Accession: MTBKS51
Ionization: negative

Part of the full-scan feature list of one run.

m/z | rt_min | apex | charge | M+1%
111.008 | 1.59 | 2.2e1 | - | -
152.898 | 1.60 | 2.9e1 | - | -
853.904 | 1.60 | 6.1e0 | - | -
484.903 | 1.60 | 5.1e0 | - | -
167.878 | 1.61 | 5.1e0 | - | -
330.973 | 1.62 | 1.7e1 | - | -
103.918 | 1.62 | 1.1e1 | - | -
343.895 | 1.62 | 7.9e0 | - | -
183.013 | 1.63 | 2.2e1 | - | -
607.880 | 1.63 | 1.5e1 | - | -
430.948 | 1.63 | 6.1e0 | - | -
137.006 | 1.64 | 4.8e1 | - | -
428.947 | 1.64 | 3.5e1 | - | -
1116.054 | 1.64 | 7.1e0 | - | -
410.938 | 1.65 | 3.6e1 | - | -
195.970 | 1.66 | 2.0e1 | - | -
290.980 | 1.66 | 1.9e1 | - | -
128.032 | 1.67 | 3.5e1 | - | -
772.980 | 1.67 | 2.8e1 | - | -
1155.011 | 1.67 | 8.1e0 | - | -
541.029 | 1.67 | 7.1e0 | - | -
101.025 | 1.67 | 5.1e0 | - | -
849.939 | 1.67 | 4.1e0 | - | -
759.016 | 1.67 | 3.5e1 | - | -
290.983 | 1.67 | 2.5e1 | - | -
607.908 | 1.67 | 2.4e1 | - | -
330.978 | 1.67 | 2.1e1 | - | -
743.011 | 1.67 | 1.9e1 | - | -
637.110 | 1.67 | 1.2e1 | - | -
718.075 | 1.67 | 1.1e1 | - | -
362.027 | 1.68 | 5.1e1 | - | -
437.978 | 1.68 | 3.8e1 | - | -
1133.028 | 1.68 | 1.2e1 | - | -
413.943 | 1.68 | 1.0e1 | - | -
717.055 | 1.69 | 4.0e1 | - | -
774.960 | 1.69 | 2.3e1 | - | -
358.476 | 1.69 | 2.2e1 | - | -
691.005 | 1.69 | 2.2e1 | - | -
116.019 | 1.69 | 2.1e1 | - | -
227.016 | 1.69 | 1.9e1 | - | -
1136.028 | 1.69 | 1.6e1 | - | -
1154.005 | 1.69 | 1.4e1 | - | -
116.929 | 1.69 | 1.1e1 | - | -
178.913 | 1.69 | 8.1e0 | - | -
161.007 | 1.69 | 7.1e0 | - | -
134.974 | 1.69 | 5.8e0 | - | -
248.845 | 1.70 | 5.2e1 | - | -
1132.008 | 1.70 | 4.7e1 | - | -
116.014 | 1.70 | 2.5e1 | - | -
126.949 | 1.70 | 1.3e1 | - | -
184.867 | 1.70 | 1.0e1 | - | -
807.921 | 1.71 | 1.7e1 | - | -
485.894 | 1.71 | 1.3e1 | - | -
850.923 | 1.71 | 6.1e0 | - | -
115.003 | 1.72 | 1.4e1 | - | -
145.048 | 1.72 | 9.1e0 | - | -
266.893 | 1.73 | 3.5e1 | - | -
525.032 | 1.73 | 1.1e1 | - | -
811.948 | 1.73 | 6.1e0 | - | -
382.906 | 1.73 | 6.1e0 | - | -
196.949 | 1.73 | 1.4e1 | - | -
388.986 | 1.74 | 7.1e0 | - | -
126.944 | 1.75 | 9.9e0 | - | -
170.934 | 1.76 | 7.2e0 | - | -
152.896 | 1.77 | 1.7e1 | - | -
631.170 | 1.78 | 4.1e1 | - | -
631.161 | 1.78 | 3.8e1 | - | -
102.949 | 1.79 | 1.1e1 | - | -
341.111 | 1.79 | 8.6e0 | - | -
1045.296 | 1.80 | 2.2e1 | - | -
103.919 | 1.80 | 1.2e1 | - | -
664.035 | 1.80 | 1.1e1 | - | -
102.053 | 1.80 | 5.1e0 | - | -
312.107 | 1.84 | 4.4e1 | - | -
437.032 | 1.84 | 7.1e0 | - | -
159.886 | 1.84 | 6.1e0 | - | -
436.038 | 1.84 | 2.2e1 | - | -
134.871 | 1.84 | 8.1e0 | - | -
159.892 | 1.84 | 6.1e0 | - | -
352.007 | 1.86 | 4.4e1 | - | -
1178.368 | 1.86 | 1.0e1 | - | -
565.042 | 1.87 | 1.8e1 | - | -
162.901 | 1.88 | 9.3e0 | - | -
132.870 | 1.88 | 6.6e0 | - | -
160.890 | 1.89 | 6.1e0 | - | -
309.115 | 1.89 | 1.0e1 | - | -
318.062 | 1.89 | 7.1e0 | - | -
665.059 | 1.90 | 4.4e1 | - | -
117.012 | 1.90 | 9.1e0 | - | -
180.837 | 1.90 | 3.0e0 | - | -
152.896 | 1.91 | 1.2e1 | - | -
1339.421 | 1.92 | 3.8e1 | - | -
116.928 | 1.93 | 1.3e1 | - | -
326.111 | 1.94 | 2.2e1 | - | -
496.103 | 1.94 | 5.1e0 | - | -
116.925 | 1.95 | 1.3e1 | - | -
178.048 | 1.96 | 4.6e1 | - | -
340.100 | 1.96 | 3.7e1 | - | -
179.055 | 1.97 | 8.1e0 | - | -
146.936 | 1.97 | 7.1e0 | - | -
